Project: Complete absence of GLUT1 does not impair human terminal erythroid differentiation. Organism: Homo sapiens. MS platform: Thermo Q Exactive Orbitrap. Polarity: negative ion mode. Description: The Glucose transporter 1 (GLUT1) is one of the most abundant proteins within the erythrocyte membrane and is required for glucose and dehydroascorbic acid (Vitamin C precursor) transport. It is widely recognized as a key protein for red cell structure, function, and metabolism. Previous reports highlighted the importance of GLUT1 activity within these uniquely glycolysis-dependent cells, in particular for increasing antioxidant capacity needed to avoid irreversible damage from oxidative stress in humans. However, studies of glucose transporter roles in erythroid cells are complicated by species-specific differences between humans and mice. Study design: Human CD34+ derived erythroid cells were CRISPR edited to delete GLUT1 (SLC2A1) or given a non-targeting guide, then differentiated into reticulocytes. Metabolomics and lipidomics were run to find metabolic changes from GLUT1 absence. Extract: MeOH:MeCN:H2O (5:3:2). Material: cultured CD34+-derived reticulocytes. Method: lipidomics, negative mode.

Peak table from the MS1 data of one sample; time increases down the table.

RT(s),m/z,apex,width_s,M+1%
169,176.0821,2.0e4,4,-
169,225.1492,2.0e4,3,-
170,830.5189,3.8e4,18,49
170,159.0652,2.8e4,3,-
170,840.5043,2.7e4,4,-
170,904.5924,2.6e4,9,-
170,183.0040,2.6e4,55,-
170,768.4825,2.3e4,3,-
170,477.3588,1.8e5,4,36
170,747.3912,1.7e5,2,49
170,417.2058,1.1e5,2,-
170,431.3532,5.8e4,3,-
170,559.3465,4.7e4,2,-
170,357.2802,4.0e4,2,-
170,314.0781,3.9e4,3,-
170,542.3696,3.2e4,3,-
170,716.4878,2.9e4,3,-
170,917.5416,2.7e4,3,-
170,298.0461,2.4e4,3,-
170,159.1017,2.3e4,5,-
170,227.1076,2.2e4,8,-
170,193.0976,1.7e4,5,-
171,427.2342,1.6e5,2,27
171,461.3490,9.5e4,2,-
171,949.5223,9.1e4,5,60
171,515.3743,8.0e4,3,-
171,925.5217,7.9e4,5,-
171,474.2573,7.3e4,4,59
171,832.5347,6.4e4,17,44
171,963.5843,4.2e4,2,54
171,775.5627,4.1e4,4,-
171,1023.5388,3.8e4,4,50
171,509.3305,3.7e4,2,-
171,468.2892,2.6e4,10,-
171,896.5679,2.0e4,4,-
171,508.3562,1.7e5,2,30
171,507.3514,1.3e5,2,-
171,407.2653,7.1e4,25,-
171,1000.5407,6.3e4,2,-
171,1026.5820,5.2e4,2,87
171,627.4639,4.0e4,5,-
171,746.4988,3.3e4,4,-
171,731.4890,2.2e4,4,-
172,295.2643,1.8e5,4,21
172,445.3326,1.2e5,2,-
172,650.4410,7.3e4,4,42
172,527.3954,3.7e4,5,-
172,692.3333,5.5e4,3,-
172,409.3114,5.2e4,3,-
172,534.3561,5.0e4,7,-
172,367.3220,3.6e4,6,-
172,249.8920,2.2e4,6,-
172,228.1238,2.1e4,7,-
173,144.8652,9.0e4,8,-
173,395.2440,6.7e4,5,-
173,503.1270,4.8e4,2,-
173,208.9497,2.9e4,9,-
173,470.2611,1.1e5,5,31
173,218.8760,7.4e4,7,-
173,219.8750,6.5e4,20,-
173,459.3483,5.2e4,2,-
173,163.8393,4.7e4,5,-
173,168.1021,4.5e4,94,-
173,165.8364,4.5e4,5,-
174,585.3108,1.7e5,2,-
174,190.8586,1.4e5,8,-
174,919.6116,1.4e5,13,89
174,567.2993,1.3e5,3,46
174,329.1610,1.3e5,3,-
174,156.9800,1.3e5,25,-
174,499.2656,1.1e5,5,47
174,192.8557,9.5e4,8,-
174,467.2866,8.2e4,15,-
174,975.5365,7.9e4,8,52
174,475.2653,7.1e4,6,54
174,495.3694,6.8e4,3,-
174,487.2654,6.8e4,7,57
174,473.2828,6.5e4,5,-
174,788.5447,6.0e4,7,-
174,843.5222,6.0e4,6,-
174,621.2866,5.6e4,3,-
174,173.8815,5.3e4,9,-
174,355.0894,4.4e4,7,-
174,225.9263,4.4e4,8,-
174,788.5077,4.1e4,13,-
174,197.9058,3.8e4,20,-
174,286.1662,3.5e4,24,-
174,180.1021,3.3e4,27,-
174,241.1445,3.1e4,15,-
174,391.2860,3.0e4,26,-
174,719.4212,2.5e4,2,-
175,454.3898,1.9e5,3,-
175,200.1320,1.6e5,3,-
175,351.2513,1.6e5,3,-
175,460.2245,1.6e5,3,-
175,216.8799,1.6e5,14,-
175,341.2232,1.4e5,3,-
175,459.2261,1.4e5,3,-
175,173.0809,1.2e5,4,-
175,814.5243,1.2e5,5,47
